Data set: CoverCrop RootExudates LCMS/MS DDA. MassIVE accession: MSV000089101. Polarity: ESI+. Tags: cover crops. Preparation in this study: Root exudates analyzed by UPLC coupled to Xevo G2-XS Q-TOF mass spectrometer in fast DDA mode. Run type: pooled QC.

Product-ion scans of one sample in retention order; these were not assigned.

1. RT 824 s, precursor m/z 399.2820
72.0798 49; 135.0862 46; 145.1006 46; 183.0960 51; 192.0992 92; 265.1415 79; 315.1513 59; 315.1620 64; 321.1707 46; 381.2023 51
399.2785 100

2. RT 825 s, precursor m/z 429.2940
159.1167 58; 189.0122 77; 289.1788 100; 319.2016 65; 341.2002 58

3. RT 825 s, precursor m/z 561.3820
389.1905 49; 439.8022 49; 439.8242 76; 503.4650 100; 517.4162 65; 520.3973 68

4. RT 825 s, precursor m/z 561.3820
141.0971 28; 229.1579 18; 305.3282 16; 424.5058 18; 439.8102 35; 439.8300 100; 543.4813 16

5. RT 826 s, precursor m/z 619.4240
131.0700 58; 353.1907 58; 439.2714 76; 461.1467 58; 467.3903 100; 476.3177 61; 479.0803 76

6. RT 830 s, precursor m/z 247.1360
83.0577 6; 84.0652 5; 105.0760 11; 107.0662 7; 122.1053 6; 124.0873 100; 125.0911 9; 131.0869 7; 141.0061 6; 148.0883 15
161.1241 5; 165.1124 11; 165.1397 8; 201.0416 11; 201.0515 6; 207.0289 5; 207.0398 10; 208.1128 6; 219.0547 5; 232.1094 6

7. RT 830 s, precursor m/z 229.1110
95.0502 6; 107.0551 11; 107.0613 6; 109.0986 6; 115.0326 6; 142.0877 7; 148.0877 100; 159.0467 7; 171.0950 6; 201.0945 6
213.0701 5

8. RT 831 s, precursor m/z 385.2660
121.0946 43; 135.1243 39; 163.1074 39; 205.0245 43; 210.0837 100; 265.1378 41; 273.1182 39; 304.1140 39; 345.2045 65; 385.2677 41

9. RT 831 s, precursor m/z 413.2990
130.0842 72; 201.1684 88; 205.1550 84; 329.1094 80; 353.1719 92; 367.2858 100

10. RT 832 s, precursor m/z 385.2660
59.9943 48; 109.1034 100; 133.0604 30; 162.0029 64; 179.0709 30; 273.1193 28

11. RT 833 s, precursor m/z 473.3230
174.0731 62; 230.1585 100; 327.9608 59; 362.2225 56; 413.1880 79; 446.2404 62

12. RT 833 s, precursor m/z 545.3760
279.0924 41; 283.1701 32; 415.2628 100; 464.2262 32; 492.4332 37; 499.2871 32

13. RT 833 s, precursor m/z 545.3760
133.0950 100; 529.1417 56

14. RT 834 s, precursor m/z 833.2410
221.0826 16; 221.0931 19; 281.0498 55; 282.0485 11; 282.0638 11; 283.0445 11; 296.1080 8; 355.0678 100; 355.0895 20; 356.0655 35
356.0829 46; 357.0651 11; 369.1430 8; 429.1042 10; 431.0913 7; 464.9735 8; 510.9610 13; 565.2779 8; 623.9437 8; 792.9773 7
793.0173 13; 833.2354 18

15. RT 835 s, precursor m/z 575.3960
164.0289 50; 172.8521 100; 269.1534 62; 333.1575 68; 535.2517 45; 539.3655 50

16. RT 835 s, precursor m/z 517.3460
204.0993 100; 217.1585 88; 239.1604 80; 281.0528 80; 459.4045 76; 490.2376 96

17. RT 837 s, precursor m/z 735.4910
267.1622 7; 312.2613 7; 371.1732 7; 422.2039 6; 447.2921 7; 467.8245 5; 604.9332 6; 645.4819 6; 689.4951 26; 702.0644 6
735.4907 100

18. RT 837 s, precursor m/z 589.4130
95.0845 64; 117.0876 64; 123.1127 75; 335.2278 64; 403.2040 100; 410.0038 64; 441.2953 68; 549.0189 86; 562.2541 82; 578.3629 64

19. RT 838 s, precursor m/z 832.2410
221.0845 31; 281.0530 37; 282.0554 11; 326.0229 8; 355.0708 100; 356.0669 23; 356.0828 10; 357.0680 6; 357.0915 6; 397.0707 6
416.0410 12; 429.0870 19; 430.0941 7; 489.0536 8; 503.1049 26; 577.1240 10; 578.1193 7; 579.1325 6; 678.4852 6; 798.5530 6
816.2351 5; 832.2351 40

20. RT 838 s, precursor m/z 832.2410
221.0862 41; 281.0503 26; 281.0588 26; 282.0616 23; 295.1063 13; 355.0613 66; 355.0772 100; 356.0680 31; 369.1219 25; 413.2665 6
415.0608 10; 429.0916 12; 430.0852 6; 445.1226 10; 503.1007 18; 503.1205 8; 577.1544 7; 578.1403 7; 733.0639 8; 737.4487 6
814.6206 6; 832.2361 28

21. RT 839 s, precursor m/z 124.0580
66.0333 15; 81.0735 19; 83.0600 100; 84.0658 37; 108.0752 14; 109.0804 18

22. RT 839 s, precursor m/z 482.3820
87.0493 8; 89.0626 16; 133.0881 5; 159.1151 4; 177.1100 9; 177.1222 10; 200.2051 12; 221.1348 4; 221.2331 7; 228.2379 6
239.1552 5; 283.1664 9; 283.1785 12; 294.0653 4; 315.1540 9; 392.2447 5; 441.2267 4; 441.2609 4; 441.3016 100; 442.3075 27

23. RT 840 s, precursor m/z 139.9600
58.0306 10; 62.9663 7; 69.0308 12; 80.9704 13; 80.9748 24; 80.9801 24; 98.9876 4; 100.0708 19; 100.0781 100

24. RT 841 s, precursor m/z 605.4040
545.3959 100

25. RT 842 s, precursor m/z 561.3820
239.1617 15; 402.0731 12; 497.1848 12; 547.0176 14; 561.3812 100

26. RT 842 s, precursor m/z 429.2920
90.9814 40; 125.0223 100; 135.0899 87; 185.0424 44; 226.1835 67; 303.2297 40

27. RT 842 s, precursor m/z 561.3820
173.1312 30; 249.1084 24; 515.2955 18; 544.5171 21; 561.3754 100

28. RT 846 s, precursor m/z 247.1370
83.0596 3; 107.0677 4; 113.0147 3; 118.9495 4; 123.8858 3; 124.0861 100; 125.0887 9; 125.9432 3; 148.0837 6; 148.0958 17
149.0889 17; 164.9201 5; 165.1235 4; 173.0562 5; 173.0892 3; 174.0874 8; 187.0462 3; 189.1164 3; 191.0000 3; 207.0365 5
219.1599 4

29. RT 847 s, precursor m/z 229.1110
102.9560 13; 119.0856 8; 132.0769 5; 147.0588 11; 148.0868 100; 200.1402 5

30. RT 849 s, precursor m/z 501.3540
135.0848 52; 165.0310 21; 179.0624 41; 229.1165 23; 245.8050 20; 249.0140 15; 281.0473 16; 295.1647 26; 295.1772 100; 486.0612 16

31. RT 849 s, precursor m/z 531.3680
101.0585 34; 134.0934 100; 220.1541 78; 295.1703 32; 307.2281 32; 332.2485 37; 414.7052 36; 458.3318 31; 521.1713 32

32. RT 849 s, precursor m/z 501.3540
133.0627 21; 135.0767 19; 214.9745 22; 234.1088 21; 277.1584 67; 278.1736 20; 295.1681 100; 443.4261 25; 459.2113 20; 460.9460 19

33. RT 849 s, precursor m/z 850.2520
221.0817 6; 223.0594 6; 281.0522 30; 297.0793 6; 298.0850 7; 341.0142 5; 355.0702 52; 355.0874 30; 356.0958 8; 371.1018 100
372.1066 23; 372.1191 7; 415.0345 6; 429.0940 32; 430.0912 11; 445.1214 41; 445.1341 14; 446.1241 11; 446.1398 8; 488.1526 5
519.1482 9; 577.1244 7

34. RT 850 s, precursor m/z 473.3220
245.1536 73; 353.1675 100; 445.1539 92

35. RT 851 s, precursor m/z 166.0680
77.0421 6; 83.0607 32; 91.0464 6; 93.0683 5; 94.0618 6; 95.0495 6; 95.0565 5; 123.0748 5; 124.0862 100; 125.0881 21

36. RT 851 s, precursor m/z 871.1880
354.2554 3; 409.7603 4; 428.2968 6; 579.5244 3; 593.5558 5; 871.1810 100

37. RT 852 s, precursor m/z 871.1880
627.0997 9; 636.8218 6; 667.9299 6; 717.7425 7; 829.9594 6; 871.1771 100

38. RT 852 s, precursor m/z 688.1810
221.0909 40; 222.0935 61; 225.0703 29; 282.0558 75; 283.0479 61; 311.3386 31; 341.0135 51; 343.0212 53; 346.0256 48; 355.0620 31
357.0748 37; 359.0752 46; 430.0912 74; 431.0783 100; 431.0953 71; 432.0768 46; 432.0922 90; 433.0806 90; 433.0955 60; 492.0639 33
493.3008 44; 646.2363 48

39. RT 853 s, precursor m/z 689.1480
147.0667 4; 210.0325 3; 225.0745 3; 225.0860 7; 231.1427 4; 322.1747 5; 344.0119 4; 346.0112 3; 355.0728 3; 356.0664 3
357.0656 3; 358.0678 9; 431.0936 10; 432.0912 8; 433.0819 12; 434.0826 3; 439.2517 5; 491.1920 3; 504.1063 4; 634.5231 4
661.4062 7; 689.1515 100

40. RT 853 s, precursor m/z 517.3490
74.1026 82; 137.0943 68; 281.0485 62; 399.0086 62; 435.1170 59; 462.2354 100; 477.0208 65; 499.2909 65; 499.3539 53

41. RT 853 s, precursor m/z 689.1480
235.1006 48; 283.0449 74; 297.1002 33; 343.0209 55; 343.2282 28; 356.0805 30; 356.0946 33; 357.0696 32; 357.0856 43; 358.0569 52
358.0710 46; 359.0664 29; 369.3813 28; 395.8913 46; 431.0846 81; 431.1016 51; 432.0872 70; 433.0821 100; 433.1042 51; 434.1047 39
580.4741 34; 660.3923 36

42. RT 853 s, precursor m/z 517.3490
105.0668 52; 151.0671 86; 156.0756 52; 189.1678 52; 281.0422 69; 305.2099 63; 308.1315 60; 339.2982 95; 501.3199 75; 517.3480 100

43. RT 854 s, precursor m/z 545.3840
111.0825 36; 247.1323 39; 263.2409 32; 355.9492 36; 377.1736 36; 415.1264 75; 441.0630 100; 455.3288 55

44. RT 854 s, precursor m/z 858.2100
149.0523 3; 155.1734 3; 157.0801 4; 400.3408 5; 441.3035 3; 482.3618 3; 575.5049 3; 584.4186 3; 608.5464 4; 754.9684 3
777.4557 4; 785.2184 3; 858.2090 100

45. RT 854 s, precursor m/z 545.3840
151.0805 100; 208.1421 33; 283.1905 64; 499.3128 33; 500.2906 34; 518.3450 36

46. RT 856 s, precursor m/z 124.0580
83.0607 100; 83.0695 24; 84.0614 17; 107.0613 66; 107.0709 22

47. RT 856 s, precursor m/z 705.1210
385.1927 58; 455.2476 72; 495.2821 72; 607.3894 100; 614.3848 53; 660.3719 61; 663.4577 72; 677.3922 58

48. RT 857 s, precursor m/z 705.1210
77.0399 65; 283.2640 62; 285.2752 62; 381.0038 57; 417.7775 70; 575.8998 100; 607.4024 97; 631.4578 54; 646.4548 73; 647.4548 65
664.4641 54; 682.1844 70

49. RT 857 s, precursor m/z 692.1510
233.1784 5; 320.0335 9; 367.2237 7; 434.1026 5; 469.2885 5; 619.4792 7; 664.4235 6; 674.1939 5; 692.1577 100

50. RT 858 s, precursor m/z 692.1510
64.9801 11; 279.1603 20; 585.4548 11; 609.1808 10; 617.3044 12; 641.4323 10; 675.4199 10; 692.1450 100

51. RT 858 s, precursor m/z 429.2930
203.0668 35; 215.0921 100; 244.1366 76; 277.1133 33; 305.1149 52; 305.1703 37; 330.2441 37; 343.1391 35

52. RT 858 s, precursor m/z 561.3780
95.0485 36; 221.9167 35; 281.0509 35; 351.0446 40; 392.9560 52; 429.2069 57; 430.2349 31; 439.8049 47; 478.1780 69; 498.4407 100
517.3003 41

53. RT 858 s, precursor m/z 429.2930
73.0477 92; 199.1374 69; 236.9741 73; 309.1352 100; 317.8093 77; 338.3453 81; 343.1151 69

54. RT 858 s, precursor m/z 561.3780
175.1308 76; 238.2377 49; 245.0709 100; 285.1362 54; 339.1518 84; 430.1549 76

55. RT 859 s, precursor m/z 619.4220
206.8977 27; 250.1872 38; 334.8967 29; 532.4827 32; 619.4140 100

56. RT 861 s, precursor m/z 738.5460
447.4425 6; 471.2963 8; 510.3853 6; 609.3349 6; 738.5500 100

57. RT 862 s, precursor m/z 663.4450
119.0939 36; 316.1306 22; 352.0878 100; 357.2074 33; 442.3013 23; 495.2515 27; 500.3646 42; 551.5411 51; 607.3892 81; 608.3949 25
643.0610 48

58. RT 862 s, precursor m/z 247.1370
83.0596 4; 83.0645 4; 107.0562 4; 118.9543 6; 124.0871 100; 125.0869 13; 125.0940 5; 141.0107 4; 142.0086 4; 148.0831 7
148.0919 21; 160.1162 7; 170.1035 4; 173.0388 4; 190.9995 4; 205.1139 4; 206.1212 4; 206.1333 4; 207.0253 8; 207.0343 4

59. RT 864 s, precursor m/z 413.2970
187.0637 34; 191.8823 34; 217.0938 32; 217.1107 25; 308.1261 34; 327.1504 28; 368.1886 34; 372.1680 58; 397.2037 90; 413.2918 100

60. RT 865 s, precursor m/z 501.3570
69.0768 18; 87.0492 38; 135.0762 22; 135.0837 23; 175.8922 25; 183.0489 17; 242.1867 20; 248.1548 20; 288.0325 17; 295.1759 100
412.2437 16; 439.3697 38; 455.3001 24; 473.2639 17
